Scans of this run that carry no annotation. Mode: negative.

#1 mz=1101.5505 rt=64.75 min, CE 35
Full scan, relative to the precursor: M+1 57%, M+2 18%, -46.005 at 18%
1084.5454 : 100 | 1058.4417 : 6 | 1044.5566 : 23 | 1012.8160 : 18 | 1011.5939 : 25
1010.3884 : 14 | 976.6232 : 12 | 944.8346 : 3 | 939.5858 : 14 | 920.7441 : 6
914.8624 : 23 | 821.7928 : 4 | 808.5094 : 27 | 496.2656 : 4

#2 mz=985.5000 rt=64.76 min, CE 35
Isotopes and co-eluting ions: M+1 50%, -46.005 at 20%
967.5989 : 36 | 966.4298 : 54 | 945.0724 : 100 | 942.4987 : 27 | 924.7635 : 32
907.6527 : 29 | 823.8269 : 42 | 805.6156 : 34 | 673.1217 : 51 | 659.6609 : 31
655.2996 : 45 | 639.4266 : 29 | 485.2839 : 50 | 458.4752 : 39

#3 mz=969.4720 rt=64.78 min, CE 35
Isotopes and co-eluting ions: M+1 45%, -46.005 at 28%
949.7893 : 31 | 909.4393 : 23 | 907.1830 : 31 | 891.8173 : 29 | 820.7958 : 53
761.8123 : 48 | 679.3019 : 28 | 643.3829 : 54 | 609.5102 : 49 | 553.5205 : 100
537.5215 : 44 | 495.3542 : 39 | 469.5219 : 84 | 373.2802 : 28

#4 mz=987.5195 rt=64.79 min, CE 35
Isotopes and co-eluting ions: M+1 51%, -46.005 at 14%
969.5889 : 65 | 942.1901 : 28 | 939.6886 : 21 | 927.4932 : 65 | 925.6570 : 22
924.4690 : 100 | 918.3413 : 21 | 907.2289 : 41 | 876.5490 : 20 | 841.2848 : 72
795.1718 : 19 | 763.6267 : 18 | 492.9900 : 48 | 469.5494 : 54

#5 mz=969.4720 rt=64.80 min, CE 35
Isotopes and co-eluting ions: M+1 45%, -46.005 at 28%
952.3604 : 100 | 934.2751 : 19 | 910.6439 : 25 | 881.6129 : 47 | 835.5192 : 19
805.4262 : 42 | 798.4907 : 31 | 793.2796 : 83 | 779.2322 : 46 | 748.0956 : 54
679.5623 : 48 | 619.8680 : 39 | 576.4927 : 27

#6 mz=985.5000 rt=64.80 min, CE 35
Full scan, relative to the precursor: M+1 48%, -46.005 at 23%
967.2454 : 96 | 965.6230 : 100 | 953.4979 : 87 | 947.1486 : 30 | 943.7451 : 25
942.2416 : 21 | 924.6752 : 33 | 900.3492 : 22 | 881.8480 : 58 | 823.5255 : 35
655.3370 : 47 | 583.4484 : 71 | 507.1930 : 48 | 459.4216 : 30

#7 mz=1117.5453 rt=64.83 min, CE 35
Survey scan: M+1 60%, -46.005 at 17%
1099.4661 : 25 | 1098.4891 : 100 | 1097.2051 : 24 | 1084.4163 : 40 | 1081.1895 : 96
1072.9578 : 48 | 1058.6868 : 44 | 1001.5815 : 39 | 941.8544 : 47 | 927.6221 : 21
861.3534 : 23 | 833.5740 : 13 | 547.4325 : 30 | 539.7776 : 55

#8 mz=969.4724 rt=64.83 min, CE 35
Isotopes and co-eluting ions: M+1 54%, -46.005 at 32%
910.2221 : 16 | 907.9567 : 70 | 881.3000 : 16 | 850.2122 : 27 | 788.7554 : 20
693.3073 : 34 | 673.4711 : 17 | 664.1859 : 42 | 644.2049 : 19 | 584.2407 : 15
583.4656 : 21 | 538.5059 : 100 | 463.2496 : 21 | 435.4543 : 24

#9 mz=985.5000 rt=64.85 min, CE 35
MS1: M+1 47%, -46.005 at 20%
967.6936 : 27 | 965.8286 : 30 | 947.6127 : 14 | 927.5162 : 100 | 925.3230 : 28
923.7666 : 8 | 911.7880 : 29 | 881.7156 : 12 | 880.5892 : 8 | 788.3778 : 20
761.1992 : 10 | 611.4921 : 7 | 583.5360 : 9 | 483.4324 : 8

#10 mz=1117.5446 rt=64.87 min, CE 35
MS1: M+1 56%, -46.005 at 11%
1099.5110 : 76 | 1098.6075 : 25 | 1081.5923 : 25 | 1080.0748 : 33 | 1078.4985 : 31
1046.9346 : 27 | 1037.4580 : 24 | 957.5205 : 89 | 927.3409 : 25 | 902.5824 : 20
869.6849 : 100 | 860.2421 : 29 | 766.2291 : 16 | 724.0820 : 21

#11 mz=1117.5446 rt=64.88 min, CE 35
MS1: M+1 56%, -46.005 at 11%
1099.3467 : 32 | 1082.9312 : 46 | 1058.4996 : 37 | 1055.5010 : 100 | 1026.0879 : 21
988.2327 : 13 | 958.5118 : 47 | 943.8046 : 10

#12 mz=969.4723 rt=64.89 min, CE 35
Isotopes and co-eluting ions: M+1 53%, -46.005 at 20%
953.9495 : 34 | 952.6761 : 59 | 951.9822 : 47 | 926.5484 : 79 | 911.7908 : 46
895.5297 : 17 | 892.3547 : 17 | 883.4193 : 100 | 882.4959 : 81 | 881.2787 : 39
867.6072 : 72 | 860.4378 : 43 | 838.6456 : 85 | 451.5474 : 47

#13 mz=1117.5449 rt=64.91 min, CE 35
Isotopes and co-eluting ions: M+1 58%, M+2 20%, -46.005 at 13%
1099.6196 : 26 | 1098.8854 : 35 | 1081.5845 : 100 | 1071.4712 : 34 | 997.5615 : 25
975.3285 : 81 | 960.0742 : 33 | 790.5076 : 69 | 684.6938 : 50 | 631.3274 : 17
547.5751 : 18

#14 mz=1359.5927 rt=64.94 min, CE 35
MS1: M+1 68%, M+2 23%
1340.6731 : 11 | 1315.7222 : 21 | 1312.6429 : 72 | 1268.5562 : 14 | 1212.3638 : 24
1135.8134 : 16 | 1083.6053 : 13 | 1080.5337 : 8 | 1049.7910 : 46 | 984.4504 : 100
941.2300 : 7 | 761.4152 : 13

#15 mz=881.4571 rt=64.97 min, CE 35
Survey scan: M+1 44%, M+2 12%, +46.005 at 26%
837.5526 : 100

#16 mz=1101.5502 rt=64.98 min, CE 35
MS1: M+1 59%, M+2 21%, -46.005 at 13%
1085.6167 : 4 | 1051.3976 : 4 | 1043.1931 : 4 | 1013.2953 : 5 | 998.8127 : 2
973.5134 : 100 | 972.3726 : 3 | 955.7859 : 6 | 941.5763 : 10 | 925.4425 : 4
922.0515 : 3 | 901.6442 : 4 | 735.1786 : 3 | 705.5747 : 6

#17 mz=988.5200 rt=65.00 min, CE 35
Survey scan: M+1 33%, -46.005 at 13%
952.6145 : 67 | 944.3646 : 39 | 943.5010 : 27 | 912.8385 : 53 | 894.3157 : 100
859.3418 : 25 | 723.0682 : 37 | 666.6821 : 39 | 664.4573 : 56 | 498.2147 : 28

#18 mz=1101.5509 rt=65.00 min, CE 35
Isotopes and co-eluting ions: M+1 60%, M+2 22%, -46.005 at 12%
1085.4880 : 17 | 1067.3198 : 11 | 1059.4000 : 9 | 1041.5520 : 13 | 1027.6428 : 5
1015.2839 : 18 | 1001.1383 : 4 | 999.9086 : 4 | 976.5164 : 4 | 973.6624 : 100
944.7695 : 6 | 923.6289 : 5 | 865.5558 : 6 | 707.4843 : 7

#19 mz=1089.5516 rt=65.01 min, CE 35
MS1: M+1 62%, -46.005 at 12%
1055.9130 : 40 | 1045.3882 : 85 | 947.6119 : 100 | 927.9507 : 26 | 845.5017 : 84
809.5360 : 55 | 711.6249 : 59

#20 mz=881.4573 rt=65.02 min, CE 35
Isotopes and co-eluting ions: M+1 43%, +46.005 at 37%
837.4929 : 100

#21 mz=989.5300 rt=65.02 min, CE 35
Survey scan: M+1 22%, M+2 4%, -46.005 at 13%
971.3608 : 12 | 953.4779 : 100 | 951.4629 : 5 | 942.8821 : 7 | 928.6820 : 4
927.3524 : 3 | 878.7006 : 7 | 844.7131 : 11 | 843.9365 : 12 | 785.4955 : 42
681.4969 : 4 | 610.5361 : 6 | 575.3431 : 7 | 550.1475 : 3

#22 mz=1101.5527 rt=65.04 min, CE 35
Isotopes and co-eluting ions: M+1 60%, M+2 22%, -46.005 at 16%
1083.7677 : 24 | 1082.5366 : 100 | 1001.7332 : 44 | 1000.6516 : 54 | 967.6608 : 69
965.3025 : 81 | 942.5643 : 65 | 885.4269 : 45 | 869.4377 : 29 | 793.6677 : 75
775.5133 : 61 | 643.2240 : 33

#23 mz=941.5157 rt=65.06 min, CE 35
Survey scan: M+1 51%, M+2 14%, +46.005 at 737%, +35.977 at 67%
923.4829 : 100 | 879.5576 : 24 | 795.5057 : 34 | 777.3669 : 9 | 751.4554 : 7
733.5172 : 25 | 615.5770 : 38 | 614.9236 : 4 | 597.4704 : 26 | 571.3531 : 3
553.4483 : 4 | 525.6210 : 51 | 457.4969 : 28 | 437.4028 : 20

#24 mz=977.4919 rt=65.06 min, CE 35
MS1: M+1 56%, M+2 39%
941.4839 : 100

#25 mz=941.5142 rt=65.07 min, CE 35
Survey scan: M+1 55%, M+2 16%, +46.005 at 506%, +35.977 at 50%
923.5081 : 100 | 879.5910 : 26 | 795.4876 : 45 | 777.5610 : 6 | 751.6277 : 5
733.5104 : 22 | 633.5708 : 4 | 615.4584 : 42 | 597.4138 : 19 | 571.4279 : 3
553.3769 : 4 | 525.4898 : 69 | 457.4165 : 27 | 437.3711 : 14

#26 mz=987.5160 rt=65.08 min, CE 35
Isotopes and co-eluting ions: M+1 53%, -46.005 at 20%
971.5000 : 11 | 953.3391 : 7 | 931.8365 : 46 | 878.4349 : 100 | 865.3817 : 16
856.5468 : 17 | 844.4448 : 17 | 824.5831 : 8 | 729.4596 : 18 | 559.3182 : 8
333.2698 : 12

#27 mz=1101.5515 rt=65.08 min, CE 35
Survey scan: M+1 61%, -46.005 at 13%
1084.0530 : 100 | 1083.2708 : 48 | 1027.2572 : 38 | 502.3462 : 30

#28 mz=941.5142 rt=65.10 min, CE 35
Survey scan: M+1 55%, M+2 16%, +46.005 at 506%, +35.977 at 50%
924.5042 : 74 | 923.4850 : 100 | 879.4875 : 24 | 796.4877 : 22 | 795.4698 : 29
733.4344 : 23 | 616.5385 : 30 | 615.4672 : 36 | 597.3940 : 24 | 526.4612 : 25
525.5040 : 51 | 458.4991 : 15 | 457.3434 : 25 | 437.3888 : 18

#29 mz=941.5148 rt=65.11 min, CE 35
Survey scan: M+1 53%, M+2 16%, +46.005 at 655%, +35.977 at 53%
923.5341 : 100 | 879.4586 : 25 | 795.5561 : 40 | 777.4446 : 4 | 751.5930 : 7
733.4382 : 19 | 633.5200 : 6 | 615.5946 : 44 | 597.5070 : 20 | 553.5305 : 5
525.5215 : 60 | 457.5284 : 30 | 437.4585 : 24 | 425.4072 : 4

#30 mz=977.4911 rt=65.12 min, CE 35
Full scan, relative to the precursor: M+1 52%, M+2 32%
941.5333 : 100

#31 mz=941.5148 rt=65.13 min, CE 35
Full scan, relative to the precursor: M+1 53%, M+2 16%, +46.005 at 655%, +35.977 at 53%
924.4937 : 72 | 923.4748 : 100 | 880.5350 : 17 | 879.4761 : 34 | 796.6287 : 19
795.4981 : 29 | 733.4630 : 31 | 616.5244 : 24 | 615.4668 : 43 | 598.4799 : 16
597.3232 : 31 | 526.4765 : 33 | 525.4825 : 69 | 457.4525 : 25

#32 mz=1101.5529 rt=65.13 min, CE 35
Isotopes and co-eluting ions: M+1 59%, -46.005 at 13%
1084.5233 : 66 | 1066.4004 : 100 | 1043.7283 : 83 | 1012.7949 : 41 | 958.6941 : 100

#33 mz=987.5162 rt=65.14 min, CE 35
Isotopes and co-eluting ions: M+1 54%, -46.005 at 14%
966.2437 : 100

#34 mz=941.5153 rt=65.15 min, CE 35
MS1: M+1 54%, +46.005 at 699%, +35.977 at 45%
924.5057 : 78 | 923.4879 : 100 | 879.4808 : 28 | 796.5222 : 32 | 795.4627 : 25
733.3618 : 27 | 616.5137 : 34 | 615.4371 : 50 | 598.3676 : 17 | 597.3510 : 29
526.4614 : 30 | 525.4739 : 54 | 458.4741 : 13 | 457.4653 : 29

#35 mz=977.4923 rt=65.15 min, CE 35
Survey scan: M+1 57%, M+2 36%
941.6065 : 100

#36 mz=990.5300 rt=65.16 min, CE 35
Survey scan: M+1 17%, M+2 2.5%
972.0769 : 15 | 946.7009 : 57 | 918.7701 : 51 | 910.3304 : 22 | 878.5507 : 24
845.6195 : 86 | 844.4962 : 100 | 795.4880 : 44 | 566.4311 : 62 | 540.3864 : 20
524.4437 : 21 | 509.2566 : 43

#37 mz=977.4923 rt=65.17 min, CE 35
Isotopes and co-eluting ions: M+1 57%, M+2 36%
943.0306 : 4 | 942.4250 : 100 | 941.6436 : 78 | 756.3879 : 3 | 516.9733 : 7

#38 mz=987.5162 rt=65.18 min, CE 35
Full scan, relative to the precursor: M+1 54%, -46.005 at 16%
966.5471 : 100

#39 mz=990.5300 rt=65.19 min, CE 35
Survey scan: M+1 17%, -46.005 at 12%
970.4352 : 12 | 928.6801 : 8 | 898.6681 : 3 | 879.8879 : 5 | 878.6056 : 100
845.9955 : 4 | 844.5724 : 30 | 828.5875 : 6 | 827.5756 : 6 | 699.5002 : 4
566.1857 : 7 | 524.3978 : 5 | 490.0907 : 5 | 374.1185 : 10

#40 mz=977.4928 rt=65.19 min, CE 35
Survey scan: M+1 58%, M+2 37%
942.5666 : 100 | 941.6058 : 24 | 483.5243 : 12 | 421.2666 : 15

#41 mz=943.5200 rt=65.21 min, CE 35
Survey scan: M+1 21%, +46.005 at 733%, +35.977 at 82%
925.4877 : 49 | 924.4923 : 100 | 881.5605 : 13 | 880.4416 : 23 | 796.4522 : 25
734.4775 : 20 | 617.5377 : 10 | 616.4908 : 31 | 598.3655 : 25 | 527.5772 : 11
526.5388 : 42 | 525.4976 : 21 | 458.4219 : 20 | 457.3709 : 13

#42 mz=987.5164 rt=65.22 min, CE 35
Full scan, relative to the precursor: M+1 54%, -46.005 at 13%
966.6167 : 100

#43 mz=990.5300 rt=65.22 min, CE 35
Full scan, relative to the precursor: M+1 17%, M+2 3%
972.8440 : 12 | 946.5258 : 27 | 878.4476 : 95 | 845.7084 : 59 | 844.3917 : 100
824.5500 : 35 | 767.4141 : 11 | 716.3187 : 11 | 619.4535 : 45 | 595.6541 : 16
594.6595 : 26 | 566.5894 : 78 | 540.5720 : 53 | 513.9738 : 43

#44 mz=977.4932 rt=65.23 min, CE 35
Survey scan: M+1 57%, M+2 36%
942.6663 : 100 | 941.6729 : 68

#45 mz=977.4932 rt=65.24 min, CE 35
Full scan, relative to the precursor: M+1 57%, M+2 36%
942.6585 : 47 | 833.3538 : 100 | 754.4210 : 8 | 713.0801 : 9 | 653.2402 : 71
521.1183 : 13 | 512.1958 : 7

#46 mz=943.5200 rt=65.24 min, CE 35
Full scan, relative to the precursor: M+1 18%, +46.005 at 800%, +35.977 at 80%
925.4950 : 50 | 924.5035 : 100 | 880.4311 : 25 | 797.5729 : 14 | 796.5330 : 26
734.5208 : 19 | 616.4648 : 30 | 615.4543 : 12 | 598.4219 : 15 | 527.5463 : 12
526.4413 : 46 | 525.4935 : 22 | 458.4964 : 21 | 457.5129 : 15

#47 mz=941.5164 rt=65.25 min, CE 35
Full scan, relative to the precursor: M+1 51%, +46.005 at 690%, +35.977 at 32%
925.4804 : 70 | 924.4598 : 100 | 881.4870 : 15 | 880.4609 : 29 | 797.4990 : 23
796.5327 : 27 | 734.4781 : 27 | 616.5908 : 30 | 598.3971 : 26 | 527.5450 : 19
526.4754 : 54 | 525.5005 : 27 | 458.4948 : 20 | 457.4232 : 19

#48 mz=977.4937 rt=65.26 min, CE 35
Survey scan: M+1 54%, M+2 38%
942.7080 : 10 | 833.5261 : 100 | 739.3355 : 18 | 725.7371 : 4 | 715.3251 : 4
653.5019 : 58 | 593.4321 : 3

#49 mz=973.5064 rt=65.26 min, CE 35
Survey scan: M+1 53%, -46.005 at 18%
954.5522 : 68 | 928.6236 : 53 | 806.6755 : 59 | 781.6707 : 18 | 765.4947 : 41
729.5523 : 36 | 647.8038 : 51 | 603.2531 : 100 | 540.4803 : 25 | 483.1590 : 39

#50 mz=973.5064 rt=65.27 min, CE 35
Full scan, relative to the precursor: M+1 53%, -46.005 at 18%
911.3195 : 68 | 765.6592 : 16 | 706.1679 : 20 | 614.4792 : 27 | 541.4532 : 100

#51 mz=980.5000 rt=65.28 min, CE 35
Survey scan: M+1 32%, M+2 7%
961.8076 : 16 | 943.8528 : 11 | 834.5940 : 61 | 832.3370 : 4 | 816.3434 : 12
714.4810 : 45 | 713.6086 : 4 | 671.9238 : 7 | 671.2946 : 4 | 654.3546 : 100
621.5608 : 11

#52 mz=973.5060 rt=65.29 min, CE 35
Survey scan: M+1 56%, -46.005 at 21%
631.7752 : 53 | 600.5820 : 60 | 423.5137 : 100

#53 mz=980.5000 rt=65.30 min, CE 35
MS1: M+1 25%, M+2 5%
943.6109 : 22 | 941.6807 : 100 | 900.2260 : 69 | 874.4586 : 17 | 834.5074 : 80
833.2471 : 55 | 817.1896 : 10 | 804.5645 : 9 | 786.4701 : 32 | 770.5073 : 9
740.8192 : 12 | 671.1578 : 12 | 654.2086 : 37 | 334.1665 : 12

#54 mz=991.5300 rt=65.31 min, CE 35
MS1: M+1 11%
972.4004 : 12 | 902.3335 : 9 | 879.4277 : 28 | 845.5011 : 100 | 772.8737 : 11
738.5405 : 26 | 596.5310 : 8 | 541.7599 : 8 | 541.1313 : 7 | 533.0046 : 9

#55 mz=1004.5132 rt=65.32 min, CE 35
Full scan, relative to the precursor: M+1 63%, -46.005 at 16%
970.9802 : 34 | 932.4093 : 100

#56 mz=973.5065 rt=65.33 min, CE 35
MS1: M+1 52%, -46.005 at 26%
971.0715 : 29 | 954.1744 : 30 | 811.5068 : 14 | 645.3871 : 100 | 605.3339 : 19
603.5402 : 23 | 585.7608 : 30 | 472.3458 : 22 | 470.3066 : 15

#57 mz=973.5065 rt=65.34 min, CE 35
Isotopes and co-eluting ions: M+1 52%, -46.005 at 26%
942.3660 : 23 | 640.2119 : 100 | 542.6628 : 53

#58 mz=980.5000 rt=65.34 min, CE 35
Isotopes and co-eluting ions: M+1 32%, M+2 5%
962.9451 : 9 | 942.5596 : 8 | 941.3838 : 28 | 934.3688 : 14 | 866.7376 : 16
848.6082 : 11 | 834.5030 : 100 | 833.3642 : 13 | 654.4421 : 55

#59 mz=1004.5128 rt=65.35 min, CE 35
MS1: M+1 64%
967.6069 : 100

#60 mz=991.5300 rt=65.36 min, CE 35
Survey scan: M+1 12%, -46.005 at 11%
972.3278 : 15 | 947.6433 : 14 | 879.4062 : 37 | 878.5710 : 100 | 844.4591 : 41
782.4894 : 13 | 760.2151 : 10 | 651.4445 : 22 | 622.6221 : 14 | 567.3782 : 9
551.1627 : 13 | 541.3068 : 17 | 524.6171 : 10 | 470.1501 : 10

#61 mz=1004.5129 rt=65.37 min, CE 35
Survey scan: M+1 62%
966.5846 : 100 | 764.5100 : 23

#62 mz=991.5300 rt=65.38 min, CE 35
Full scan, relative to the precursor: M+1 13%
929.3584 : 46 | 893.6886 : 23 | 879.4281 : 100 | 878.5710 : 40 | 845.6119 : 71
844.4263 : 48 | 764.2497 : 21 | 742.6796 : 14 | 725.3422 : 18 | 621.6168 : 19
607.0693 : 54 | 567.5056 : 21 | 540.2284 : 47 | 475.3973 : 19

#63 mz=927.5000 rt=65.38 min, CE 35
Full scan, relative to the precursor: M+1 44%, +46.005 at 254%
909.5889 : 58 | 908.9687 : 11 | 865.5388 : 17 | 795.5580 : 51 | 777.3814 : 6
765.4622 : 20 | 733.4901 : 27 | 703.2090 : 6 | 615.4396 : 56 | 597.4142 : 31
525.6018 : 100 | 457.5238 : 26 | 451.2548 : 6 | 437.4017 : 26

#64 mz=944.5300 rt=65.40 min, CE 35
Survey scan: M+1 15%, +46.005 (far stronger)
926.5776 : 32 | 925.4471 : 100 | 882.5443 : 11 | 881.4998 : 38 | 797.4750 : 20
735.4225 : 22 | 617.4665 : 30 | 616.4301 : 17 | 599.3622 : 11 | 598.3776 : 10
527.4629 : 25 | 526.4883 : 18 | 459.4324 : 10 | 458.4246 : 13

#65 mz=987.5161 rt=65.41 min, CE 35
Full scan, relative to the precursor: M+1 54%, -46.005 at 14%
968.8544 : 84 | 967.6627 : 100

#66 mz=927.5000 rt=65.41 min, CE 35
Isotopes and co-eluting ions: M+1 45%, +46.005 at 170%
909.4219 : 100 | 865.4883 : 23 | 795.5200 : 29 | 777.5214 : 7 | 765.5863 : 32
747.6202 : 8 | 733.4941 : 20 | 615.4861 : 56 | 614.8720 : 6 | 597.4180 : 34
525.5401 : 74 | 457.5228 : 29 | 437.2977 : 22 | 409.3938 : 6

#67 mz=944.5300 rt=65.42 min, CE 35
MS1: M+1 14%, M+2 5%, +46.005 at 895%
926.4626 : 30 | 925.5168 : 100 | 882.5516 : 16 | 881.5016 : 56 | 797.5364 : 26
736.4067 : 13 | 735.5174 : 24 | 734.5089 : 12 | 617.4974 : 25 | 616.4161 : 16
527.5140 : 25 | 526.5400 : 23 | 525.4095 : 14 | 457.4238 : 11

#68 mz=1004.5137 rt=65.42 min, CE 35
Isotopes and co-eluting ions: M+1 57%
985.3704 : 61 | 916.2472 : 46 | 739.5369 : 100

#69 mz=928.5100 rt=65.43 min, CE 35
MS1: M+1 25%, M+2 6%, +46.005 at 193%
910.5277 : 32 | 909.4595 : 90 | 865.5146 : 21 | 795.5153 : 29 | 765.4951 : 27
733.5065 : 15 | 703.3685 : 15 | 616.4786 : 16 | 615.4743 : 58 | 597.3644 : 42
526.5328 : 35 | 525.4712 : 100 | 457.4990 : 28 | 437.3890 : 24

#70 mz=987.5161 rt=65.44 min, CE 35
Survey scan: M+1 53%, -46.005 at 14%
968.5166 : 30 | 917.6465 : 18 | 876.6913 : 100

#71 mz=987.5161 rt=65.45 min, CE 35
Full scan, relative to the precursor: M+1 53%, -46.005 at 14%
860.7583 : 84 | 768.7650 : 100

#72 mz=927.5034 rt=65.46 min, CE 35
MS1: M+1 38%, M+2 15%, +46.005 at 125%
909.4946 : 100 | 865.4709 : 16 | 795.5550 : 40 | 777.5581 : 9 | 765.5398 : 41
733.5633 : 29 | 703.5184 : 24 | 633.4914 : 10 | 615.5430 : 87 | 597.3517 : 41
525.5480 : 100 | 457.4536 : 52 | 437.4141 : 19 | 425.4724 : 7

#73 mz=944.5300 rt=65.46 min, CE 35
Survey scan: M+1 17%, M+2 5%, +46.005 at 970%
926.4461 : 25 | 925.4905 : 100 | 882.5796 : 13 | 881.5024 : 59 | 797.5438 : 16
735.4761 : 33 | 734.4843 : 12 | 617.4584 : 31 | 616.4996 : 11 | 615.6470 : 11
599.4669 : 12 | 527.4904 : 28 | 526.5304 : 19 | 525.5419 : 15

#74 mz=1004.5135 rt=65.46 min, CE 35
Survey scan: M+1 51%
739.5549 : 100

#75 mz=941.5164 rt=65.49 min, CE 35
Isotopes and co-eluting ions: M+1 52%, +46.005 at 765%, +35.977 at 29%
923.5345 : 100 | 879.5022 : 62 | 795.6647 : 17 | 777.5416 : 9 | 751.6309 : 8
733.5173 : 44 | 633.7585 : 4 | 615.5652 : 43 | 597.4957 : 27 | 525.5837 : 38
457.4995 : 25 | 454.9399 : 4 | 437.4521 : 16 | 409.2708 : 5

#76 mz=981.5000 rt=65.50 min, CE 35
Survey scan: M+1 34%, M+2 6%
919.8862 : 20 | 893.6746 : 48 | 835.5629 : 100 | 799.8350 : 54 | 685.5291 : 22
653.5308 : 86 | 626.5206 : 36 | 595.0731 : 83 | 527.3057 : 33 | 313.0557 : 95

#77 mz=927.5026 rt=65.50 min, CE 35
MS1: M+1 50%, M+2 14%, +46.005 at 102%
910.5384 : 52 | 909.7054 : 58 | 819.3943 : 10 | 766.6247 : 100 | 765.7281 : 23
633.0761 : 22 | 615.9766 : 26 | 598.7634 : 17 | 597.1581 : 24 | 526.5549 : 25
525.3835 : 35 | 391.8383 : 9

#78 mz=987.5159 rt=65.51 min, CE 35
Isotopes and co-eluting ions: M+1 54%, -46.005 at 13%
928.6135 : 100 | 724.6874 : 58

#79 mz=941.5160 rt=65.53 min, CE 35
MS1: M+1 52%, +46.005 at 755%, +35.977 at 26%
924.5727 : 70 | 923.5268 : 100 | 880.5043 : 42 | 879.5117 : 60 | 795.4628 : 29
734.6167 : 35 | 733.4706 : 41 | 616.5078 : 29 | 615.4673 : 51 | 597.3963 : 20
526.5154 : 22 | 525.5112 : 58 | 458.5319 : 15 | 457.3656 : 27

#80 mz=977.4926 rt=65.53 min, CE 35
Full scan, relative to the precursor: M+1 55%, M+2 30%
941.5887 : 100

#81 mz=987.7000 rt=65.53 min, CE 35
967.5425 : 100

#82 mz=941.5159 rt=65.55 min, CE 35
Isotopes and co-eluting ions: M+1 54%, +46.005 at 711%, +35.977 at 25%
924.5303 : 80 | 923.4484 : 100 | 880.4782 : 42 | 879.4388 : 56 | 796.5920 : 15
795.4714 : 24 | 734.6104 : 29 | 733.4935 : 39 | 616.4705 : 35 | 615.4445 : 47
597.3740 : 26 | 526.5186 : 26 | 525.4826 : 61 | 457.5223 : 26

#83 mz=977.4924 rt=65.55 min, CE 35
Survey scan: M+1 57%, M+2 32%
941.6221 : 100

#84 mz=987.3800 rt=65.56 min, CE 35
967.4475 : 7 | 966.2849 : 100

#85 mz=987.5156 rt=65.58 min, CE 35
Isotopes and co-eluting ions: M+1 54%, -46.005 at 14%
967.7491 : 47 | 966.5614 : 16 | 663.7809 : 100

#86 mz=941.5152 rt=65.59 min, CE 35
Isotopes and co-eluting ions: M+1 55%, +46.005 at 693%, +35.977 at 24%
924.6143 : 66 | 923.4590 : 100 | 880.5835 : 33 | 879.4946 : 51 | 796.5920 : 19
795.5056 : 26 | 734.4954 : 28 | 733.4415 : 39 | 616.5089 : 26 | 615.5048 : 75
597.3986 : 20 | 526.5917 : 24 | 525.4925 : 50 | 457.4267 : 26

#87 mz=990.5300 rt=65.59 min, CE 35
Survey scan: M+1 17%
878.3544 : 100

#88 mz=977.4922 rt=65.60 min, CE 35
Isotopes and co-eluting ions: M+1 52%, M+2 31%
941.5478 : 100

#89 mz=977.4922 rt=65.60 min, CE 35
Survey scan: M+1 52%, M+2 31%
941.5732 : 100 | 745.6215 : 7 | 332.8781 : 2

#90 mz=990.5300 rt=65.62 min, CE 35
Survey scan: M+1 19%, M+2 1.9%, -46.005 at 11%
946.1611 : 71 | 878.3864 : 100

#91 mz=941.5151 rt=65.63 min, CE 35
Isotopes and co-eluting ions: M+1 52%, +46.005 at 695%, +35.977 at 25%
925.5289 : 64 | 924.4993 : 100 | 881.5704 : 38 | 880.5592 : 69 | 796.5262 : 28
735.5117 : 19 | 734.4698 : 55 | 617.5754 : 16 | 616.4726 : 50 | 615.5402 : 21
598.4843 : 16 | 526.4708 : 37 | 525.5156 : 21 | 458.4661 : 22

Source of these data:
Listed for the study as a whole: food metagenome, blank sample
Mass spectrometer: LTQ-FT (Thermo Fisher Scientific)
Run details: organism: food metagenome; food: Tofu
Dataset: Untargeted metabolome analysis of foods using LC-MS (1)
